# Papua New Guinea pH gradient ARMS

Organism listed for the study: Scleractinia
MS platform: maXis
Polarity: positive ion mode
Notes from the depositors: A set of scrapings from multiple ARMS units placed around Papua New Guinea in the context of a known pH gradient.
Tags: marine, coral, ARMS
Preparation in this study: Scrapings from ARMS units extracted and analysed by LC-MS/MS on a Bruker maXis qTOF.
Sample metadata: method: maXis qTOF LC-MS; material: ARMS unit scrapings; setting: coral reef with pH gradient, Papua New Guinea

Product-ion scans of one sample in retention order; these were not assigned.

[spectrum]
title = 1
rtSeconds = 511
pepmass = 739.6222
m/z,intensité
135.0049,21
184.0691,17
189.0416,16
265.9519,18
327.2285,20
332.9201,16
362.9264,17
381.2933,100
382.3026,40
398.9241,19
467.1737,18
631.2004,16
634.8859,19
697.5068,19

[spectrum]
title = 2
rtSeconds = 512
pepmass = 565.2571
m/z,intensité
158.9604,69
173.1320,17
226.9513,100
227.9075,17
228.2291,18
266.2833,18
492.2185,63
493.2079,20
503.2442,59
504.2397,34
521.2526,71
522.2527,42
537.2364,25
550.5746,26

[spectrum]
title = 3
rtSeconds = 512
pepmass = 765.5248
m/z,intensité
200.9489,100
226.9531,49
265.9554,50
315.1416,57
362.9178,60
384.2119,53
393.2881,48
404.9093,52
476.8465,54
485.8938,50
609.8788,51
694.2211,48
743.7357,51
763.6027,51

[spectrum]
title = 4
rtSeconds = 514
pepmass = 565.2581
m/z,intensité
67.0910,26
151.1142,27
158.9614,44
208.0959,30
226.9508,100
228.2372,30
274.1189,27
275.0852,25
294.1639,29
307.1838,26
423.2141,34
521.2357,43
537.2469,37
544.8037,26

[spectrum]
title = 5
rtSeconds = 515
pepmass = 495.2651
m/z,intensité
111.1172,12
112.9646,9
135.1164,8
145.0263,8
158.9648,12
226.9503,16
275.1843,8
293.1496,100
294.1546,20
295.1622,8
345.2340,8
383.1253,8
423.2019,9
477.3259,9

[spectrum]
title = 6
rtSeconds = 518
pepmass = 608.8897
m/z,intensité
142.9528,13
174.9591,14
200.9483,100
226.9527,14
242.9322,15
249.1538,14
254.9962,12
268.9363,14
305.0967,16
336.9232,18
342.2107,15
548.2678,15
562.5731,15
606.4031,14

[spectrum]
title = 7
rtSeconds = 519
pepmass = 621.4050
m/z,intensité
165.1295,46
191.9284,50
216.9220,70
265.9680,50
310.9193,53
321.6862,49
350.2055,48
353.2213,49
353.2550,54
529.3304,73
530.3292,51
540.9991,47
591.3926,51
619.3742,100

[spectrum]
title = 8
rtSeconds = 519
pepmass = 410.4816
m/z,intensité
133.0831,36
138.9996,31
141.0603,32
150.1268,48
162.9324,40
186.2194,100
188.1178,41
214.2554,39
237.1080,41
250.2293,47
311.2386,32
327.2319,37
341.2210,36
408.3520,46

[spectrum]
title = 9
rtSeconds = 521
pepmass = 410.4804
m/z,intensité
123.1158,39
149.1289,40
163.1181,44
186.2192,100
191.1024,35
208.1730,33
216.1796,51
242.2807,31
249.8835,32
258.1526,39
341.2289,36
343.2244,33
348.9261,32
374.3941,33

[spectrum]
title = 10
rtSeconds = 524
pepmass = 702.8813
m/z,intensité
123.1132,18
158.9582,22
226.9492,100
231.0333,20
241.0125,13
255.9152,13
285.1428,14
285.2940,20
294.9351,45
306.2064,18
362.9243,34
430.9113,27
496.8553,16
565.3894,14

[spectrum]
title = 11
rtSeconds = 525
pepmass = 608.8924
m/z,intensité
124.9374,15
129.9847,13
140.9539,15
197.9748,15
200.9500,100
202.9509,16
227.9462,14
228.1024,13
234.1293,16
271.9112,16
326.9331,15
336.9296,23
339.1934,15
523.3420,15

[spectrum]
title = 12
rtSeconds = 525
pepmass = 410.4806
m/z,intensité
129.9858,96
131.0020,95
143.0432,98
163.0238,65
171.1108,95
172.8909,49
198.1316,77
219.0475,95
221.1231,100
253.1055,67
307.7129,79
322.3110,65
341.2412,75
347.1692,88

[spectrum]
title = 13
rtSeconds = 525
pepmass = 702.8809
m/z,intensité
171.1342,18
216.9318,16
226.9514,100
234.9126,15
294.9375,16
309.1320,17
333.2281,14
337.1743,15
341.2614,17
362.9258,23
429.3347,21
430.9149,25
618.3705,16
685.4799,17

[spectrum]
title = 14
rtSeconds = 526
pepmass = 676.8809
m/z,intensité
172.9772,15
200.9503,100
226.9480,27
292.2917,15
336.9280,26
353.1716,24
360.1371,15
360.8891,15
397.3313,19
409.1969,15
472.9153,27
617.3662,13
620.4508,13
642.4244,15

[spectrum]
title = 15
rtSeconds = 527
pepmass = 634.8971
m/z,intensité
158.9655,23
226.9497,100
250.1224,16
250.2538,14
295.9441,12
315.1958,20
341.2355,12
362.9171,12
363.1831,13
492.2047,13
598.3965,15
598.9194,14
632.4211,15
632.5394,13

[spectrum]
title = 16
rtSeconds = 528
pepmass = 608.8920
m/z,intensité
179.0047,11
200.9515,100
235.0347,11
292.1490,11
301.1205,10
310.9474,13
325.1436,11
336.9182,23
339.1876,12
373.1408,20
374.1432,19
433.1869,10
606.4070,11
607.2445,11

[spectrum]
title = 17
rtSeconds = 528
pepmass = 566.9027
m/z,intensité
111.0622,14
158.9601,25
159.9619,16
226.9512,100
227.9515,25
237.1631,13
340.3393,15
361.1615,12
438.6802,12
485.1169,11
504.9044,13
522.3866,11
550.5560,18
565.2386,15

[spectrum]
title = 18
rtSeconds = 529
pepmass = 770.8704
m/z,intensité
226.9453,9
257.1806,7
362.9271,13
395.2201,6
397.2360,100
397.2878,6
398.1287,6
398.2450,36
399.2372,17
400.2346,6
409.2327,6
415.2495,6
430.9092,12
566.8945,11

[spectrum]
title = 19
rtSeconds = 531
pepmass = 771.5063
m/z,intensité
158.9611,20
184.0702,20
226.9463,100
294.9423,31
313.2755,17
332.0891,22
362.9244,25
395.2575,18
396.2215,18
397.2403,32
398.2415,28
430.9110,20
449.2355,17
701.0336,18

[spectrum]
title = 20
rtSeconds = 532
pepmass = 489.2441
m/z,intensité
113.0203,24
168.0744,14
179.1011,9
209.1131,38
224.1365,100
225.1408,16
226.1416,10
227.1412,12
242.1485,11
255.1001,20
264.9805,9
288.0798,9
290.0988,11
377.1064,17

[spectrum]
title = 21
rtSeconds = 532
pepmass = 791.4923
m/z,intensité
184.0650,70
200.9464,100
226.9499,61
229.2800,66
265.9688,59
270.9841,73
311.2502,60
315.1880,73
366.3247,66
381.2884,60
489.2450,62
490.2385,76
519.2587,62
731.9626,66

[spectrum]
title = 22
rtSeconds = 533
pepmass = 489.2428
m/z,intensité
113.0195,29
200.9545,12
209.1140,100
210.1148,22
224.1349,99
225.1396,37
227.1202,19
237.1420,12
255.0963,13
256.1249,14
264.9796,12
288.0849,17
289.0856,17
377.1055,26

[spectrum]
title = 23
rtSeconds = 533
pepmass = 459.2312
m/z,intensité
112.0103,20
112.9664,12
113.0197,14
167.0621,10
195.0974,12
209.1125,100
210.1149,14
224.1374,53
225.0906,17
225.1368,12
226.0920,15
227.1226,18
234.9665,20
347.0955,39

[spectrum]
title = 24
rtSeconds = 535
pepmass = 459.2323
m/z,intensité
111.0064,12
112.0126,29
113.0193,23
167.0674,17
168.0723,14
195.0979,30
209.1122,100
210.1198,14
224.1351,86
225.0886,60
227.1212,23
234.9663,20
243.1028,13
347.0896,40

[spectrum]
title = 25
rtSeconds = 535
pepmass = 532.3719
m/z,intensité
142.9334,61
226.9525,57
261.0469,54
291.1997,55
367.3102,56
397.2271,50
398.2393,59
437.7664,55
465.2223,53
490.6940,49
491.3055,100
528.7131,60
529.2120,67
529.3036,51

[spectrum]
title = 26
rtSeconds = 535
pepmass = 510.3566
m/z,intensité
165.0472,59
182.0632,57
202.1545,68
226.9461,52
239.9566,54
259.1244,67
265.0300,57
306.8853,48
469.3219,100
470.3267,56
500.9307,60
508.2310,55
508.2685,61
508.5900,48

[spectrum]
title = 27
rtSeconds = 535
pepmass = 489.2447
m/z,intensité
112.0035,18
158.9579,16
200.9480,38
209.1148,92
220.9272,17
224.1331,69
225.0101,100
226.0146,19
243.0339,17
445.2560,20
448.2595,17
465.3112,22
473.2900,17
489.2467,18

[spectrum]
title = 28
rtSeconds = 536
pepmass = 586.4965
m/z,intensité
117.0786,66
123.1150,66
145.0986,90
158.9652,87
164.0666,64
207.1193,76
226.9516,65
226.9554,84
274.1785,69
302.1658,100
307.1360,66
316.1865,86
334.2030,99
367.7786,73

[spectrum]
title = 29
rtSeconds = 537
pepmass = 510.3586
m/z,intensité
200.9486,91
208.0923,61
308.1531,72
333.2029,71
347.8780,100
374.0586,87
445.3204,63
449.3107,61
467.3536,61
470.3336,65
507.3320,63
508.3732,61
508.5422,69
508.5826,68

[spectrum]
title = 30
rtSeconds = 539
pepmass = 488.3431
m/z,intensité
200.9467,52
215.0665,54
216.9159,82
226.9488,100
241.1279,51
268.9273,56
286.9886,53
327.2617,60
352.1721,53
362.1239,52
403.2297,79
431.3882,53
449.3205,55
484.2727,58

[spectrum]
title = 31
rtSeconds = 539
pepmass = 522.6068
m/z,intensité
113.0195,56
158.9589,48
209.1105,100
224.1412,69
409.0655,52
481.2598,57
485.4472,61
487.3565,55
488.3327,97
488.8339,56
489.3312,60
519.3630,55
519.4855,56
520.4203,57

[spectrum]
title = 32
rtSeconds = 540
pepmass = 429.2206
m/z,intensité
140.9637,8
143.1721,10
150.1271,9
158.9625,34
171.0774,9
173.1243,8
204.9578,27
226.9498,9
227.9558,8
283.1744,8
317.0858,100
318.0897,21
319.0807,13
329.2352,10

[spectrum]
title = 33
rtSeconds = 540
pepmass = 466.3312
m/z,intensité
158.9688,17
177.1036,15
178.0610,16
188.0227,14
223.0901,14
227.1272,16
317.0782,15
329.2437,100
397.2345,16
422.3090,15
425.2876,13
429.2086,53
433.2996,17
464.2153,15

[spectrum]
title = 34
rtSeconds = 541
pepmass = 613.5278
m/z,intensité
207.0948,7
285.0194,6
293.1555,6
299.2404,6
316.3123,7
317.0809,6
329.2410,100
330.2428,20
341.1753,6
429.2098,14
431.2042,10
483.2742,6
611.3671,12
611.4174,9

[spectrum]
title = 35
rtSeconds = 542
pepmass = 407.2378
m/z,intensité
71.9671,5
106.9615,8
108.9778,22
136.9717,100
137.9745,4
138.9667,9
164.9675,33
166.9662,4
182.9760,5
183.9787,4
184.9734,6
347.2483,4
375.1576,5

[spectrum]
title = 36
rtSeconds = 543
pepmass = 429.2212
m/z,intensité
90.9799,6
147.1144,6
158.9618,47
159.9017,6
204.9587,60
205.9599,7
206.9495,13
226.9516,14
233.0373,7
313.1888,7
317.0861,100
318.0887,18
319.0842,23
399.2683,7

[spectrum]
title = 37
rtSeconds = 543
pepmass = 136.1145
m/z,intensité
75.8819,4
105.0598,21
106.0665,36
107.0849,15
108.0840,13
119.0607,15
120.0767,63
121.0878,100
123.0611,14
125.0762,13
134.0964,16
136.1122,34

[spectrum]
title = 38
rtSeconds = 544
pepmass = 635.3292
m/z,intensité
158.9618,20
200.9781,7
212.1555,7
215.1781,7
226.9498,100
238.2509,9
250.2546,8
283.2995,7
291.9093,8
299.2314,8
326.9137,8
367.2217,7
544.3359,8
635.3281,10

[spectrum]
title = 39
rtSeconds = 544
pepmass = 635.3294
m/z,intensité
127.1453,14
183.1213,15
187.0962,15
216.9385,16
226.9494,100
250.2524,15
264.2630,16
268.2914,15
321.2461,14
351.1832,20
362.9287,22
366.9003,17
517.3513,16
618.4767,15

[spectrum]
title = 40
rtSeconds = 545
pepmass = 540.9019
m/z,intensité
134.0772,19
158.9589,15
200.9510,100
200.9805,18
223.0785,19
226.9554,17
242.9392,16
262.9008,19
290.8553,15
369.1949,15
398.4006,18
419.8102,15
429.2057,14
498.2648,17

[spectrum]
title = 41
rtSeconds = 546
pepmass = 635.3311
m/z,intensité
139.0303,8
143.0838,8
158.9611,40
226.9492,100
227.9474,12
250.2544,9
294.9349,8
308.2791,7
327.2218,9
362.8582,8
362.9180,15
429.2115,8
431.8337,8
565.3620,8

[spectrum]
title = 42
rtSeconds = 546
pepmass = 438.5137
m/z,intensité
121.0991,69
125.0999,83
174.9487,87
186.2201,57
214.2553,70
216.9262,59
235.1234,64
242.2847,63
257.0631,70
270.3044,80
353.2927,51
365.2010,100
407.2746,44
433.3653,63

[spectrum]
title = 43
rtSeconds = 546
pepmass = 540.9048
m/z,intensité
132.9822,15
197.9722,13
200.9498,100
211.0686,15
226.9467,18
254.2849,14
270.9868,14
280.2944,18
313.1624,15
378.8354,14
429.2154,17
484.3811,16
537.6163,14
538.5775,14

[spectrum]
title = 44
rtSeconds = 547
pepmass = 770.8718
m/z,intensité
173.0743,11
184.0690,15
226.9513,100
293.0956,11
334.2247,11
360.1602,11
362.9198,49
363.9356,12
430.2181,11
430.9120,14
498.9225,14
570.8741,12
705.4186,13
751.4839,13

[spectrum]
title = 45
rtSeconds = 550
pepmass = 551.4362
m/z,intensité
119.0843,51
121.1030,36
135.1131,60
136.1165,30
145.0986,49
157.0986,49
159.1159,38
169.0971,40
173.1314,37
175.1450,100
197.1316,38
201.1631,44
224.1316,36
224.1601,30

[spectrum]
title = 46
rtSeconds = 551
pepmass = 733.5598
m/z,intensité
148.0082,26
158.9586,25
184.0728,24
226.9512,100
243.9355,23
280.9014,27
352.9151,25
353.1620,29
362.9218,39
393.2990,48
460.1716,23
505.3524,24
667.5195,25
730.4922,34

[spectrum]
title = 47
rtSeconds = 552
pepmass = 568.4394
m/z,intensité
95.0863,21
109.0997,21
121.0993,23
145.0992,39
158.9642,51
173.1307,26
178.1300,20
185.1313,22
187.1438,26
191.1398,22
210.1340,23
212.1466,21
225.1610,30
226.9494,100

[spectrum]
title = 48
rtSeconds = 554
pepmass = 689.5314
m/z,intensité
130.1176,91
150.1273,86
158.9606,86
200.9539,80
216.9190,95
217.1041,100
347.1843,83
352.9037,88
357.2652,97
359.2278,85
393.2719,94
413.2589,86
501.4403,85
608.9005,89

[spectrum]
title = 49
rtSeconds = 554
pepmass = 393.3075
m/z,intensité
121.0245,3
128.1052,3
136.9080,3
149.0222,100
150.0252,23
150.0497,3
151.0283,6
152.9593,4
167.0279,6
281.1706,19
390.2395,4

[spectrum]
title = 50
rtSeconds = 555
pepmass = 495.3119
m/z,intensité
90.9789,60
105.0350,66
137.0943,57
158.9643,100
165.0865,58
216.9413,51
226.9523,64
313.2687,58
315.2480,50
333.1601,48
350.1767,71
393.2963,57
453.3497,66
455.1312,48

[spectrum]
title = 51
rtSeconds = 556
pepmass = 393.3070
m/z,intensité
120.9064,4
120.9894,6
121.0246,4
122.9170,7
124.9130,4
132.0841,5
149.0224,100
150.0270,9
184.8863,5
207.1260,5
235.2363,6
259.8723,5
281.1752,9
282.1656,6

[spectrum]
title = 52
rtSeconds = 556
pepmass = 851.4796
m/z,intensité
200.9463,3
277.1910,3
349.0559,6
379.9091,3
393.2961,3
413.2646,9
461.1831,100
461.3172,4
462.1856,28
463.1790,26
464.1877,5
479.1478,3

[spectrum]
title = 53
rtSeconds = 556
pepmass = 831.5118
m/z,intensité
226.9509,6
237.0774,4
293.1569,4
336.9256,7
337.9279,4
393.2939,24
394.3025,8
421.9054,5
438.4982,6
461.1819,100
462.1825,38
462.8556,4
463.1841,16
828.4978,4

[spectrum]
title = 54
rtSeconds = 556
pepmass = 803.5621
m/z,intensité
221.9735,10
309.1288,10
311.9204,10
333.1922,12
336.9189,15
352.0443,10
362.9302,15
413.2642,100
414.2673,32
437.3476,10
461.1770,20
462.1907,14
464.1803,10
525.2702,10

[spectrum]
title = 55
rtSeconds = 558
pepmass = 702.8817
m/z,intensité
158.9632,18
179.1004,8
226.9491,100
227.0035,8
227.9520,10
239.0915,7
250.1441,7
263.1191,7
286.9031,7
294.9326,14
362.9279,22
432.9172,12
434.2557,7
437.3427,7

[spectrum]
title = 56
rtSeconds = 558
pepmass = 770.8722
m/z,intensité
158.9683,14
226.9494,100
321.2434,13
362.9252,44
363.9466,12
389.3069,15
414.2607,12
430.9091,47
431.9239,12
453.0642,12
498.9070,15
767.4370,13
768.5345,14
768.6033,12

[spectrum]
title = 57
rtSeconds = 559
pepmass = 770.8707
m/z,intensité
158.9665,15
184.0718,34
226.9494,100
294.9348,31
343.1524,17
362.9233,78
363.9248,15
398.2467,15
401.9130,21
425.0879,16
449.2498,21
455.1026,16
631.3674,18
701.4828,19

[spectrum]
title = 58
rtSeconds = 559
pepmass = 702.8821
m/z,intensité
158.9645,15
168.0752,13
226.9469,100
226.9888,10
294.8515,10
294.9361,20
360.3133,11
361.1184,12
362.9232,47
403.2947,10
430.9099,11
438.9535,10
439.4957,10
659.1556,11

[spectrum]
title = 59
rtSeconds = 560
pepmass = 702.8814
m/z,intensité
158.9580,10
165.1261,11
221.1102,10
226.9482,100
294.9338,24
335.2276,10
362.9224,50
393.2882,10
430.9204,25
498.9021,15
505.2505,10
665.8038,10
687.4944,10
699.3856,12

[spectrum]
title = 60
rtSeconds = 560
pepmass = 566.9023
m/z,intensité
106.0769,8
121.0961,8
131.0811,9
158.9596,28
159.0654,9
171.1108,14
173.1230,13
226.9492,100
228.1494,8
305.1960,8
310.3108,8
362.9299,14
429.2996,8
466.3067,8

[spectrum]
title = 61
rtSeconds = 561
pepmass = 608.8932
m/z,intensité
120.9887,13
129.9798,10
158.9615,11
193.1230,10
200.9506,100
201.9540,9
208.9476,9
226.9488,10
274.1262,9
280.8961,12
369.2537,9
404.9346,9
405.1989,9
605.3809,13

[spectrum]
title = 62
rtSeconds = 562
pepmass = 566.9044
m/z,intensité
133.1001,9
135.1179,10
143.0873,16
158.1053,10
158.9603,46
159.1107,15
173.1285,12
185.1323,13
223.1487,9
226.9506,100
297.1863,10
333.2096,9
338.2642,19
362.9218,12

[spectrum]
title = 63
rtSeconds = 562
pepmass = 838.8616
m/z,intensité
226.9510,40
294.9354,32
336.9109,22
352.3237,15
362.9211,100
420.8936,16
430.9105,71
431.9102,17
432.9199,16
498.8974,31
566.8857,28
583.8946,15
592.7961,18
634.8652,16

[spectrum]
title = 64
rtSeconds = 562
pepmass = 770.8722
m/z,intensité
226.9499,37
243.9410,17
362.2776,17
362.9258,74
367.2646,18
430.9089,100
431.9170,18
496.2963,18
498.8993,37
499.8953,24
537.9152,18
566.8904,34
568.4077,21
767.5161,17

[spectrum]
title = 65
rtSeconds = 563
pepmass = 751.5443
m/z,intensité
158.9584,48
226.9464,84
336.9621,47
340.0746,47
381.2906,46
440.2108,53
461.2728,100
483.1720,53
599.4030,58
600.3942,50
681.4470,46
712.3959,46
748.6318,65
749.5367,69

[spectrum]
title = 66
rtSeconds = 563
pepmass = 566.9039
m/z,intensité
133.0990,11
145.1001,12
158.1137,8
158.9609,48
175.1090,7
197.1283,11
199.1412,12
204.1433,7
211.1444,9
226.9496,100
232.1781,7
247.1432,7
295.1942,9
421.1959,7

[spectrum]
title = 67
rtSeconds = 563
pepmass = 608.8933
m/z,intensité
158.9582,12
175.1459,12
200.9507,100
226.9511,29
243.9380,13
250.2542,14
259.1633,12
310.9297,13
336.9252,25
337.9419,14
351.1667,12
367.3066,12
472.8942,15
606.9171,14

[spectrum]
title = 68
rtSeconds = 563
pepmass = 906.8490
m/z,intensité
226.9486,100
265.9579,16
362.9280,54
363.9236,16
420.8692,17
430.9132,86
432.9130,16
432.9668,16
498.8972,44
540.3043,16
566.8876,70
702.9916,19
760.5278,16
770.4971,31

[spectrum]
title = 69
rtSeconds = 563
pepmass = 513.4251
m/z,intensité
107.9697,100
128.0642,66
158.9621,73
185.8846,68
200.9427,89
240.9022,77
241.0465,77
241.1485,75
243.9365,82
264.9333,79
275.1201,72
329.2436,93
510.5544,69
511.3051,83

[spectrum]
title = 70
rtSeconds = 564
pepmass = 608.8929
m/z,intensité
97.1011,10
144.9318,10
158.9659,11
167.0630,10
200.9496,100
201.1230,10
201.9480,10
219.1648,10
226.9490,26
245.1919,10
261.2110,10
287.9452,12
336.9131,20
370.2642,13

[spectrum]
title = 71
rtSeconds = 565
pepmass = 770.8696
m/z,intensité
226.9478,100
227.9499,11
277.1370,9
294.9351,20
335.2649,18
362.9230,24
404.9115,10
430.9130,26
431.9066,13
433.8942,10
437.8622,10
489.2358,9
766.5129,11
767.5206,11

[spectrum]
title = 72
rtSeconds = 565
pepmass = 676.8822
m/z,intensité
200.9449,34
201.9706,15
226.9458,24
299.1494,18
307.9391,15
336.2203,19
336.9226,100
341.8527,15
404.9142,51
472.8954,21
473.9067,17
540.8878,16
605.5048,16
615.5117,16

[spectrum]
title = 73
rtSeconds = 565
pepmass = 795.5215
m/z,intensité
184.0694,73
226.9503,59
227.9584,56
336.9357,83
369.1977,56
406.9579,54
429.2361,50
517.2721,59
517.3091,100
518.2868,52
519.2877,72
520.2985,59
663.4219,60
733.7602,53

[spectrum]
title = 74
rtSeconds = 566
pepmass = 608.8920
m/z,intensité
147.1129,7
149.1312,7
200.9523,100
226.9496,20
260.1129,7
265.9503,9
266.9785,8
333.2466,6
336.9290,22
378.9181,8
446.9053,9
573.8307,7
593.3547,7
607.3643,6

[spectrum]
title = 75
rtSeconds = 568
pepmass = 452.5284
m/z,intensité
131.0817,66
158.9808,100
183.0639,80
213.9754,46
214.2433,61
226.9526,61
242.2748,77
280.2906,49
283.2740,58
297.3387,50
301.1360,62
322.1108,49
343.1314,50
435.3348,69

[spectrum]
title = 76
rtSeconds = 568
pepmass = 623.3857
m/z,intensité
169.0750,37
175.1188,31
200.9489,87
216.9159,32
226.9498,90
279.1743,41
293.1499,51
294.1520,62
297.1844,45
310.9293,42
349.1756,33
353.2064,100
377.3123,32
620.3932,32

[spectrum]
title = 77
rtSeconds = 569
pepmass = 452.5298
m/z,intensité
97.1009,75
105.0668,88
200.9560,98
226.9507,70
228.2697,85
231.0625,90
243.2878,28
247.2274,58
265.0456,82
385.1714,100
396.1956,90
450.2115,60
450.2784,70
450.7480,100

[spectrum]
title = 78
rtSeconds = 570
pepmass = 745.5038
m/z,intensité
158.9630,22
200.9495,86
226.9512,23
239.9597,22
265.9617,28
336.9223,85
337.9268,28
381.0259,21
381.3290,25
404.9074,52
477.3351,29
588.2687,21
606.2643,26
743.6305,100

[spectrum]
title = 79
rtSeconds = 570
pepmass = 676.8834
m/z,intensité
179.0708,10
200.9492,100
226.9513,20
311.9405,10
336.9254,39
337.9316,14
366.1018,10
371.2568,9
378.8845,10
404.9037,13
431.9109,10
609.4488,10
613.5631,10
626.4971,10

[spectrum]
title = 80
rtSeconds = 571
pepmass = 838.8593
m/z,intensité
200.9485,21
226.9483,100
362.9250,69
363.9314,20
430.9168,96
430.9790,25
495.1535,27
498.8966,38
532.9007,19
566.8912,19
634.8681,28
701.4062,19
771.5256,20
784.6628,20

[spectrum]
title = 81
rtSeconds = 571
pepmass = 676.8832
m/z,intensité
158.9608,23
200.9486,29
226.9476,39
268.9427,23
268.9753,17
296.1149,16
336.9258,100
402.9405,19
404.2359,16
404.9147,70
456.8467,17
472.9043,36
474.9438,24
673.6097,18

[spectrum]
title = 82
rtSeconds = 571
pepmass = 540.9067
m/z,intensité
173.0819,12
180.0632,14
200.9501,100
201.9515,12
226.9504,20
264.2698,12
265.9743,15
287.1494,13
305.1279,15
338.9270,12
368.8227,12
472.7474,13
537.5789,19
538.6102,15

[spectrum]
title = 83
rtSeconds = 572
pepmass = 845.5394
m/z,intensité
158.9684,30
206.0474,34
226.9491,100
306.1752,31
336.9314,32
366.9332,30
377.1827,38
430.9135,41
446.8923,31
472.9272,51
493.1550,37
543.3437,31
642.8734,32
783.2642,34

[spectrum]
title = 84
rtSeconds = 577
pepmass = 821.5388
m/z,intensité
107.0454,58
142.0837,43
184.0623,54
187.1070,50
200.9520,50
216.9226,44
226.9490,100
357.2661,42
365.1677,54
404.9179,42
498.8932,43
552.8739,61
660.5202,48
819.5646,44

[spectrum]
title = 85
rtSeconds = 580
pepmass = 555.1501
m/z,intensité
197.1114,14
200.9487,48
209.1155,43
216.9218,28
224.1355,100
225.0952,14
226.9561,22
242.1429,22
255.0990,18
320.0513,21
349.2581,16
353.0696,14
353.2491,15
484.3741,15

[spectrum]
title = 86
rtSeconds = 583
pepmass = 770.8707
m/z,intensité
158.9626,23
216.9233,7
218.9299,10
226.8000,7
226.9479,83
362.9243,100
369.2590,9
430.9151,33
467.5395,7
468.2455,7
495.3330,11
502.2341,7
566.9051,9
632.0158,8

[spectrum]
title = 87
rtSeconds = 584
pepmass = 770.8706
m/z,intensité
158.9605,17
179.0311,8
226.9485,100
227.9526,8
243.9288,8
270.2137,7
345.2065,8
362.9247,67
363.9351,10
413.2608,8
430.9157,34
431.9819,8
599.4487,8
707.5388,8

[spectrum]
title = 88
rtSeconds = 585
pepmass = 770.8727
m/z,intensité
171.1003,8
226.9491,100
270.9799,10
294.9354,25
355.2176,9
361.1953,9
362.9256,54
406.8410,8
430.9185,39
430.9857,10
433.8703,9
498.9134,9
499.9078,11
573.4631,8

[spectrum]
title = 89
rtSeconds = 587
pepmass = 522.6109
m/z,intensité
113.9748,21
123.1149,23
178.9212,22
225.0916,100
226.0964,55
226.9498,44
243.0984,32
252.1931,22
258.0751,24
279.1477,24
290.0421,29
349.0551,25
385.2242,26
461.1809,26

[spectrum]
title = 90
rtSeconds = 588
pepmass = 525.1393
m/z,intensité
113.9755,21
114.9866,22
142.1352,22
162.9422,20
174.9483,20
224.1458,20
225.0910,100
226.0947,30
258.0679,41
290.0428,56
320.8600,19
347.1946,21
522.5991,96
523.6014,50

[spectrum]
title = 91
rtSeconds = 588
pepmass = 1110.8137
m/z,intensité
174.9378,18
226.9507,100
228.9535,19
294.9407,18
336.9254,24
430.9118,35
467.5318,24
498.8932,28
566.8831,17
634.8740,30
694.5963,18
702.8521,43
838.8502,21
862.4744,18
